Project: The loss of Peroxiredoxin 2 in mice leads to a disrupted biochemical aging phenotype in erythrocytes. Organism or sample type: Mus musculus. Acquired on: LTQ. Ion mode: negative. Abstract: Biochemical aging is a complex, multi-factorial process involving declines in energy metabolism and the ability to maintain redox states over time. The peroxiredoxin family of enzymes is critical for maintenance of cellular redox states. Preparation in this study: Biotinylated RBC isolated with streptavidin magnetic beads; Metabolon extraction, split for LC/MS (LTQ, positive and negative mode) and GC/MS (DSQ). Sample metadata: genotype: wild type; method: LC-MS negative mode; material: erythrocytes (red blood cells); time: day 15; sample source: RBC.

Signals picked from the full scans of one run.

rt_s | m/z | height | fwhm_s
243 | 158.3 | 4.2e6 | 2
243 | 157.5 | 1.1e6 | 2
243 | 204.1 | 4.7e4 | 2
243 | 219.8 | 1.7e4 | 2
243 | 106.4 | 2.4e4 | 2
243 | 156.3 | 4.3e4 | 3
245 | 122.4 | 1.9e4 | 7
245 | 143.2 | 1.2e5 | 2
256 | 253.1 | 2.1e4 | 2
262 | 512.2 | 2.1e4 | 2
262 | 229.0 | 3.5e4 | 4
273 | 211.1 | 2.6e4 | 3
276 | 157.2 | 1.2e5 | 2
279 | 293.1 | 1.8e5 | 2
280 | 122.4 | 1.6e4 | 11
281 | 243.2 | 3.5e5 | 2
284 | 305.1 | 4.0e4 | 2
288 | 424.8 | 8.4e4 | 2
288 | 362.9 | 3.6e4 | 2
288 | 311.1 | 3.3e4 | 2
290 | 106.3 | 2.6e4 | 3
291 | 313.2 | 3.7e4 | 2
293 | 145.0 | 5.1e4 | 131
295 | 250.9 | 2.2e4 | 3
295 | 190.3 | 7.4e6 | 2
295 | 189.5 | 2.0e6 | 2
295 | 236.1 | 6.1e4 | 2
296 | 188.5 | 2.2e5 | 2
296 | 381.2 | 4.1e4 | 2
296 | 235.2 | 2.2e4 | 2
296 | 380.3 | 2.1e4 | 2
296 | 187.3 | 2.0e4 | 3
296 | 257.1 | 3.3e4 | 2
296 | 228.6 | 1.7e4 | 3
297 | 171.2 | 7.4e4 | 2
300 | 339.2 | 2.6e4 | 2
300 | 645.1 | 2.4e4 | 2
301 | 474.7 | 7.7e4 | 2
301 | 412.9 | 3.3e4 | 2
303 | 257.2 | 2.5e4 | 3
303 | 211.2 | 2.3e4 | 2
303 | 407.3 | 1.8e4 | 3
304 | 279.2 | 7.6e4 | 2
304 | 271.2 | 6.6e4 | 1
304 | 106.3 | 2.9e4 | 6
304 | 291.9 | 1.9e4 | 2
305 | 339.2 | 8.4e4 | 2
306 | 330.6 | 2.1e4 | 3
306 | 377.8 | 2.9e4 | 2
306 | 316.3 | 1.8e4 | 2
307 | 341.2 | 2.2e4 | 2
307 | 277.1 | 5.2e5 | 2
307 | 338.7 | 2.3e5 | 2
307 | 194.1 | 4.2e4 | 2
308 | 353.3 | 1.9e4 | 3
308 | 249.2 | 2.3e5 | 2
308 | 149.2 | 5.5e4 | 2
309 | 310.8 | 2.0e5 | 1
309 | 263.2 | 2.5e4 | 2
309 | 301.1 | 1.8e4 | 3
309 | 742.2 | 7.4e4 | 2
309 | 362.8 | 3.8e4 | 3
310 | 317.2 | 3.7e5 | 1
310 | 367.3 | 6.9e4 | 3
310 | 378.6 | 3.9e4 | 3
311 | 316.6 | 1.9e4 | 2
312 | 402.2 | 2.7e4 | 2
312 | 305.3 | 1.6e4 | 2
312 | 222.4 | 2.4e4 | 2
312 | 229.1 | 2.0e4 | 4
313 | 381.3 | 2.9e5 | 2
313 | 363.0 | 1.8e4 | 2
313 | 399.2 | 1.8e4 | 2
313 | 320.4 | 1.6e4 | 2
313 | 199.2 | 3.5e5 | 2
313 | 367.3 | 2.7e4 | 2
314 | 359.2 | 3.0e4 | 2
314 | 106.2 | 2.5e4 | 3
314 | 646.1 | 2.3e5 | 2
314 | 632.1 | 4.0e4 | 2
314 | 269.3 | 3.9e4 | 4
314 | 295.3 | 2.0e4 | 3
315 | 444.2 | 2.4e4 | 2
315 | 456.5 | 4.8e5 | 2
315 | 412.9 | 1.0e5 | 2
315 | 455.2 | 4.2e4 | 3
315 | 395.4 | 3.5e4 | 3
315 | 453.3 | 2.4e4 | 2
315 | 487.9 | 1.9e4 | 1
315 | 417.2 | 1.9e4 | 3
315 | 443.8 | 1.7e4 | 3
315 | 474.2 | 1.7e4 | 2
315 | 475.2 | 1.6e4 | 6
315 | 454.3 | 1.6e4 | 3
316 | 265.3 | 5.3e4 | 2
316 | 418.8 | 4.3e4 | 2
316 | 455.5 | 4.3e4 | 5
316 | 357.3 | 2.8e4 | 3
316 | 250.4 | 2.5e4 | 2
316 | 371.0 | 2.1e4 | 1
316 | 396.4 | 1.7e4 | 2
316 | 464.6 | 1.7e4 | 2
316 | 297.3 | 8.9e4 | 4
316 | 296.3 | 5.6e4 | 3
316 | 225.3 | 4.2e4 | 2
316 | 358.7 | 3.0e4 | 1
316 | 357.0 | 2.0e4 | 3
317 | 410.4 | 2.9e4 | 4
317 | 854.3 | 2.6e4 | 6
317 | 152.2 | 2.4e4 | 2
317 | 442.3 | 2.2e4 | 3
317 | 233.1 | 2.2e4 | 4
317 | 383.2 | 1.9e4 | 2
317 | 501.3 | 1.9e4 | 2
317 | 398.3 | 1.9e4 | 4
317 | 401.3 | 1.8e4 | 4
317 | 499.2 | 1.7e4 | 2
317 | 213.2 | 3.7e7 | 2
317 | 426.9 | 2.2e6 | 2
317 | 258.9 | 4.0e5 | 2
317 | 426.1 | 3.9e5 | 1
317 | 310.3 | 7.3e4 | 2
317 | 328.2 | 6.5e4 | 3
317 | 326.1 | 3.9e4 | 2
317 | 113.1 | 3.8e4 | 13
317 | 424.9 | 3.6e4 | 4
317 | 272.8 | 3.2e4 | 2
317 | 532.2 | 3.1e4 | 2
317 | 373.1 | 2.9e4 | 2
317 | 249.3 | 2.2e4 | 4
317 | 533.4 | 2.2e4 | 3
317 | 439.5 | 2.0e4 | 3
317 | 469.1 | 1.8e4 | 2
317 | 858.4 | 1.6e4 | 2
318 | 446.6 | 5.3e4 | 3
318 | 372.4 | 4.8e4 | 2
318 | 338.2 | 3.3e4 | 3
318 | 361.1 | 1.8e4 | 2
318 | 341.6 | 1.6e4 | 3
318 | 277.2 | 1.4e5 | 3
318 | 299.3 | 1.3e5 | 2
318 | 267.2 | 2.3e4 | 2
318 | 275.2 | 2.1e4 | 2
318 | 340.9 | 1.8e4 | 3
319 | 359.3 | 4.9e4 | 2
319 | 383.0 | 3.6e4 | 2
319 | 399.2 | 3.6e4 | 2
319 | 460.2 | 2.7e4 | 3
319 | 385.2 | 1.2e5 | 2
319 | 409.3 | 6.2e4 | 3
319 | 456.3 | 1.9e4 | 2
319 | 309.3 | 1.8e4 | 4
319 | 311.3 | 2.1e5 | 2
319 | 372.7 | 7.1e4 | 2
319 | 324.3 | 4.5e4 | 1
319 | 457.3 | 2.0e4 | 1
320 | 355.2 | 1.6e4 | 4
321 | 254.4 | 1.5e7 | 1
321 | 253.5 | 4.3e6 | 1
321 | 252.5 | 7.8e5 | 2
321 | 509.3 | 5.0e5 | 2
321 | 508.3 | 4.1e5 | 1
321 | 251.5 | 1.6e5 | 2
321 | 300.2 | 1.6e5 | 1
321 | 507.4 | 1.3e5 | 1
321 | 299.3 | 1.1e5 | 1
321 | 421.3 | 7.3e4 | 1
321 | 239.3 | 5.0e4 | 2
321 | 321.3 | 4.3e4 | 2
321 | 506.4 | 4.0e4 | 3
321 | 468.2 | 3.3e4 | 2
321 | 274.1 | 2.1e4 | 2
321 | 482.1 | 4.2e4 | 3
321 | 298.3 | 2.6e4 | 2
321 | 109.1 | 1.7e4 | 26
321 | 227.3 | 1.9e6 | 2
321 | 291.3 | 1.5e5 | 2
321 | 352.8 | 1.5e5 | 3
321 | 272.9 | 2.4e4 | 2
321 | 338.5 | 2.3e4 | 3
321 | 217.1 | 1.7e4 | 3
322 | 455.3 | 2.2e4 | 4
322 | 653.4 | 1.7e4 | 1
322 | 301.3 | 2.7e5 | 2
322 | 277.3 | 1.7e5 | 2
322 | 106.3 | 4.7e4 | 6
322 | 248.3 | 2.2e4 | 2
322 | 325.2 | 2.6e5 | 2
322 | 386.8 | 6.6e4 | 2
323 | 568.3 | 3.2e4 | 2
323 | 437.4 | 1.7e4 | 3
323 | 544.1 | 7.5e4 | 1
323 | 293.3 | 3.7e4 | 4
324 | 253.3 | 6.2e5 | 2
324 | 429.2 | 1.9e4 | 2
324 | 398.3 | 1.7e4 | 5
324 | 305.3 | 1.4e5 | 3
324 | 366.9 | 7.3e4 | 3
324 | 270.4 | 5.0e4 | 2
324 | 271.4 | 3.8e4 | 2
